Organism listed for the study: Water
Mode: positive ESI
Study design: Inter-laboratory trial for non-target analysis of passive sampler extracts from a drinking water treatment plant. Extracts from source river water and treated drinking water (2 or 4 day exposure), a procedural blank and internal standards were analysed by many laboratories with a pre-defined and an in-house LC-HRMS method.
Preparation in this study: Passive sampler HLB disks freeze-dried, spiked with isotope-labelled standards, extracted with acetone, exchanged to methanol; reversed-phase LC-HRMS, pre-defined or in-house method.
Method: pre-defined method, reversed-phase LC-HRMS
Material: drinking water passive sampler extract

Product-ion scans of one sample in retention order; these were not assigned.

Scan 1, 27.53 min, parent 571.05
[164.9184, 22] | [184.8867, 35] | [216.8354, 18] | [383.1443, 21] | [439.1942, 45] |
[440.2097, 19] | [495.2626, 100] | [496.2690, 31] | [522.5937, 60] | [523.5890, 25] |
[531.2457, 22] | [533.2731, 22] | [547.2184, 18] | [549.3353, 23] | [551.3376, 48] |
[551.3541, 23] | [552.3170, 30] | [555.3101, 20]

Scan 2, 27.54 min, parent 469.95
[57.0703, 8] | [315.1565, 7] | [327.0773, 51] | [328.0860, 7] | [383.1366, 40] |
[384.1457, 10] | [439.2007, 61] | [440.2044, 20] | [441.2683, 5] | [441.2979, 100] |
[442.3070, 25] | [443.1961, 6] | [443.2995, 7] | [443.3173, 7] | [459.1721, 6] |
[459.1812, 7] | [461.2983, 14] | [462.2938, 5]

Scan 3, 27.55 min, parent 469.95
[57.0682, 11] | [184.8850, 6] | [315.1565, 6] | [327.0773, 43] | [328.0835, 13] |
[383.1421, 47] | [384.1457, 12] | [439.2065, 54] | [440.2103, 14] | [441.2949, 100] |
[442.2981, 27] | [443.2020, 8] | [443.3025, 11] | [443.3409, 6] | [457.3330, 5] |
[459.1782, 6] | [461.2953, 10]

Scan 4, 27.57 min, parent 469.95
[57.0672, 13] | [85.1010, 6] | [315.1565, 7] | [327.0799, 34] | [328.0784, 14] |
[383.1421, 42] | [384.1430, 9] | [439.2036, 57] | [440.2015, 12] | [440.2163, 13] |
[441.2979, 100] | [441.3244, 7] | [442.3070, 27] | [443.2050, 7] | [443.3114, 8] |
[443.3350, 6] | [444.2074, 7] | [461.2984, 8]

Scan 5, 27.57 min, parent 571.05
[89.0569, 31] | [133.0834, 33] | [184.8869, 20] | [327.1992, 19] | [371.2310, 20] |
[383.1394, 22] | [439.1978, 44] | [495.2633, 100] | [496.2635, 34] | [522.5912, 59] |
[523.6058, 21] | [531.2530, 19] | [533.2934, 28] | [551.3318, 45] | [552.3211, 22] |
[552.3376, 21] | [553.3378, 23] | [561.3812, 18]

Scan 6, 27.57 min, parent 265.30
[55.0513, 10] | [55.0534, 10] | [57.0693, 36] | [67.0507, 9] | [71.0846, 12] |
[71.0870, 9] | [81.0668, 9] | [88.0740, 12] | [88.0766, 11] | [95.0839, 9] |
[102.0897, 17] | [256.2583, 64] | [256.2628, 100] | [256.2718, 34] | [256.2830, 11] |
[256.2965, 11] | [257.2638, 18] | [257.2683, 19]

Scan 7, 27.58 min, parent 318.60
[57.0682, 28] | [135.0370, 28] | [135.0419, 57] | [161.0940, 100] | [161.0993, 46] |
[311.1644, 22] | [311.2907, 35] | [311.2957, 29] | [312.3120, 23] | [312.3219, 55] |
[312.3269, 77] | [312.3368, 48] | [312.3467, 37] | [312.3517, 50] | [312.3591, 84] |
[312.3666, 87] | [313.2654, 21] | [313.3250, 27]

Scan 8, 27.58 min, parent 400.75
[57.0682, 58] | [81.0706, 37] | [164.9205, 36] | [184.8831, 45] | [184.8869, 44] |
[283.2512, 39] | [283.2583, 79] | [283.2630, 75] | [283.2701, 45] | [311.2932, 47] |
[311.2981, 42] | [327.0697, 66] | [327.0774, 100] | [327.0875, 45] | [385.2195, 66] |
[385.2333, 49] | [399.1750, 48] | [399.2423, 36]

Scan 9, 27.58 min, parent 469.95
[57.0682, 13] | [133.0834, 8] | [184.8869, 7] | [283.1732, 8] | [327.0824, 40] |
[328.0810, 10] | [383.1394, 43] | [384.1402, 11] | [439.2036, 46] | [440.2015, 13] |
[440.2133, 12] | [441.2713, 12] | [441.2979, 100] | [442.3040, 24] | [443.1991, 6] |
[443.3084, 10] | [444.1897, 7] | [461.2923, 9]

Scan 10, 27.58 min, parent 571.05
[133.0850, 22] | [184.8850, 26] | [200.8624, 18] | [383.1449, 25] | [439.2007, 41] |
[495.2602, 100] | [496.2698, 44] | [513.3739, 19] | [522.6009, 49] | [523.5962, 26] |
[527.2968, 24] | [531.2465, 24] | [533.2740, 28] | [547.2193, 20] | [547.2390, 23] |
[551.3318, 62] | [552.3245, 19] | [552.3409, 25]

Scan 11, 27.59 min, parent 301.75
[55.0534, 24] | [57.0682, 51] | [69.0669, 25] | [71.0846, 22] | [81.0680, 32] |
[91.0524, 26] | [91.0551, 20] | [95.0838, 23] | [107.0810, 21] | [135.0403, 65] |
[135.0435, 72] | [161.0939, 100] | [161.1064, 23] | [184.8869, 26] | [297.2773, 19] |
[298.2971, 20] | [298.3068, 42] | [298.3165, 19]

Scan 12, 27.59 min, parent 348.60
[57.0682, 59] | [81.0693, 27] | [95.0852, 23] | [109.0994, 24] | [135.1121, 26] |
[164.9204, 32] | [184.8869, 26] | [192.0986, 22] | [203.0548, 23] | [210.1104, 100] |
[210.1165, 31] | [326.9579, 29] | [326.9630, 47] | [327.0747, 36] | [327.0798, 29] |
[327.9639, 21] | [328.0758, 21] | [340.3683, 22]

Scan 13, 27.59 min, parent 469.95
[57.0682, 16] | [184.8850, 7] | [315.1539, 5] | [327.0772, 66] | [328.0808, 12] |
[383.1392, 63] | [384.1401, 12] | [439.2035, 78] | [440.2043, 19] | [441.3007, 100] |
[442.3039, 25] | [443.2048, 8] | [443.2994, 10] | [444.1954, 8] | [457.3329, 7] |
[459.1660, 8] | [459.1810, 7] | [461.2982, 7]

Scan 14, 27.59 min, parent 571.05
[133.0817, 17] | [184.8869, 18] | [383.1392, 19] | [439.2064, 33] | [495.2600, 100] |
[496.2665, 27] | [497.2771, 20] | [513.3960, 21] | [517.3637, 16] | [522.6007, 60] |
[523.5928, 25] | [527.2902, 17] | [531.2528, 27] | [531.3758, 20] | [533.2770, 28] |
[547.2289, 19] | [551.3284, 46] | [552.3308, 19]

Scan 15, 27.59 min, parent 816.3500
[649.4395, 17] | [663.4521, 18] | [663.4702, 18] | [679.4280, 20] | [685.4349, 100] |
[686.4423, 54] | [687.4174, 17] | [687.4321, 23] | [687.4542, 16] | [691.5089, 15] |
[693.4482, 17] | [693.4705, 17] | [694.4615, 14] | [701.4524, 15] | [713.4791, 15] |
[727.5227, 13] | [737.4083, 15] | [781.4827, 16]

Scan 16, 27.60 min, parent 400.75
[57.0661, 36] | [57.0693, 45] | [69.0669, 37] | [71.0834, 46] | [95.0825, 45] |
[109.0994, 56] | [184.8869, 58] | [200.8643, 45] | [283.2629, 100] | [311.2906, 54] |
[311.2956, 62] | [311.3005, 42] | [327.0747, 85] | [327.0849, 48] | [385.2332, 53] |
[399.2366, 36] | [399.2422, 48] | [399.2478, 71]

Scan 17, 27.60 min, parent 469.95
[57.0682, 10] | [184.8850, 6] | [315.1564, 6] | [327.0747, 45] | [328.0758, 12] |
[383.1392, 47] | [384.1511, 13] | [439.2005, 55] | [440.2073, 15] | [441.2977, 100] |
[442.3009, 26] | [443.2048, 9] | [443.3024, 9] | [443.3201, 9] | [443.3408, 6] |
[444.2013, 9] | [457.3449, 8] | [459.1810, 6]

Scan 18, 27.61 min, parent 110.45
[51.0219, 24] | [53.0358, 12] | [55.0533, 49] | [57.0692, 13] | [58.0640, 34] |
[62.9273, 100] | [64.9262, 25] | [65.0371, 25] | [66.0326, 13] | [67.0529, 36] |
[69.0435, 12] | [69.0680, 11] | [77.0368, 40] | [79.0520, 36] | [80.9707, 18] |
[80.9744, 12] | [91.0523, 31] | [93.0443, 20]

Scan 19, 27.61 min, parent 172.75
[55.0158, 16] | [55.0523, 80] | [57.0681, 43] | [57.0703, 29] | [62.9273, 42] |
[62.9295, 24] | [64.9251, 21] | [65.0371, 16] | [67.0529, 100] | [77.0368, 25] |
[79.0520, 37] | [81.0680, 30] | [91.0510, 36] | [91.0536, 41] | [93.0673, 19] |
[105.0683, 17] | [107.0823, 19] | [109.0993, 22]

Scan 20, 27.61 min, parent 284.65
[57.0681, 100] | [57.0713, 44] | [69.0668, 37] | [71.0833, 44] | [83.0850, 28] |
[89.0581, 33] | [95.0838, 42] | [102.0895, 30] | [107.0838, 37] | [116.1042, 46] |
[149.0223, 34] | [201.0392, 61] | [201.0452, 97] | [250.9597, 30] | [250.9641, 30] |
[266.9952, 54] | [279.0914, 58] | [279.0961, 46]

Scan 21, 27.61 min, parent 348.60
[57.0660, 27] | [57.0681, 53] | [81.0705, 32] | [109.0978, 25] | [184.8867, 25] |
[203.0466, 30] | [210.1061, 100] | [210.1183, 27] | [326.9576, 43] | [326.9677, 54] |
[327.0769, 72] | [327.0845, 25] | [327.9585, 37] | [327.9763, 23] | [328.0754, 25] |
[328.9634, 49] | [340.3524, 26] | [340.3576, 30]

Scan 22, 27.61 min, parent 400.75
[57.0671, 37] | [67.0541, 37] | [81.0680, 46] | [95.0838, 38] | [109.0978, 59] |
[133.0815, 37] | [149.0223, 48] | [164.9148, 42] | [184.8867, 55] | [200.8621, 35] |
[215.1292, 35] | [283.2626, 89] | [311.2952, 62] | [327.0718, 100] | [383.3285, 45] |
[385.2272, 37] | [399.1745, 50] | [399.2446, 61]

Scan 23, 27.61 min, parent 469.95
[57.0671, 19] | [184.8867, 7] | [237.0627, 7] | [315.1536, 8] | [327.0744, 76] |
[328.0805, 15] | [383.1388, 69] | [384.1452, 17] | [439.2030, 83] | [440.2039, 20] |
[441.2973, 100] | [442.3005, 35] | [443.1955, 10] | [443.3108, 11] | [444.1979, 11] |
[457.3414, 7] | [459.1715, 7] | [461.2977, 10]

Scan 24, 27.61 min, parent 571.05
[184.8867, 28] | [439.2001, 40] | [495.2658, 100] | [496.2629, 43] | [496.2754, 46] |
[522.6002, 90] | [523.5987, 32] | [523.6115, 28] | [527.2993, 28] | [531.2328, 34] |
[531.2620, 24] | [531.3720, 21] | [533.2830, 56] | [547.2251, 26] | [551.3245, 59] |
[552.3336, 24] | [553.3238, 20] | [561.3771, 30]

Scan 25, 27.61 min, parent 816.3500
[355.0681, 18] | [651.4366, 17] | [663.4515, 15] | [677.4785, 14] | [685.4085, 29] |
[685.4379, 100] | [685.4489, 72] | [685.4600, 29] | [685.4710, 16] | [686.4122, 16] |
[686.4196, 29] | [686.4306, 39] | [686.4417, 47] | [686.4526, 28] | [686.4637, 16] |
[727.5144, 15] | [731.5297, 16] | [737.4190, 14]

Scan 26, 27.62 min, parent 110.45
[51.0219, 26] | [53.0368, 20] | [55.0533, 78] | [58.0629, 44] | [59.0717, 14] |
[62.9284, 100] | [64.9251, 26] | [65.0371, 43] | [66.0326, 15] | [67.0518, 55] |
[69.0423, 15] | [69.0692, 14] | [77.0368, 51] | [79.0532, 52] | [80.9719, 34] |
[91.0523, 50] | [93.0429, 34] | [103.9546, 16]

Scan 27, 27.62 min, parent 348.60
[57.0671, 65] | [81.0680, 30] | [95.0824, 28] | [109.0964, 32] | [109.1022, 29] |
[192.1003, 30] | [203.0506, 33] | [210.1061, 100] | [326.9627, 89] | [326.9677, 73] |
[327.0617, 29] | [327.0769, 51] | [327.0820, 52] | [327.0871, 37] | [327.9610, 39] |
[327.9661, 30] | [331.2053, 33] | [340.3861, 37]

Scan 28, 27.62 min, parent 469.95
[57.0681, 14] | [184.8829, 6] | [253.1058, 9] | [315.1561, 9] | [327.0744, 66] |
[328.0805, 10] | [383.1388, 63] | [384.1424, 16] | [439.2030, 77] | [440.2039, 16] |
[441.2973, 100] | [442.2975, 26] | [443.1985, 8] | [443.3226, 11] | [444.1979, 10] |
[457.3354, 7] | [459.1836, 8] | [461.2857, 9]

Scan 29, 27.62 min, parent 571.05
[383.1416, 19] | [439.2060, 69] | [440.2098, 17] | [495.2408, 17] | [495.2689, 100] |
[496.2722, 25] | [513.3954, 18] | [517.3568, 29] | [522.5938, 42] | [522.6066, 38] |
[523.5987, 21] | [531.2199, 20] | [531.2490, 23] | [531.2652, 22] | [533.2700, 22] |
[547.2284, 20] | [551.3376, 48] | [552.3336, 25]

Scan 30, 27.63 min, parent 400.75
[57.0683, 53] | [107.0840, 50] | [109.0980, 50] | [184.8851, 70] | [283.2560, 93] |
[283.2631, 91] | [311.2934, 69] | [327.0750, 95] | [327.0801, 82] | [327.0851, 100] |
[385.2335, 54] | [385.2390, 60] | [385.2473, 51] | [386.9271, 59] | [399.1668, 47] |
[399.1725, 60] | [399.1837, 60] | [399.2482, 62]
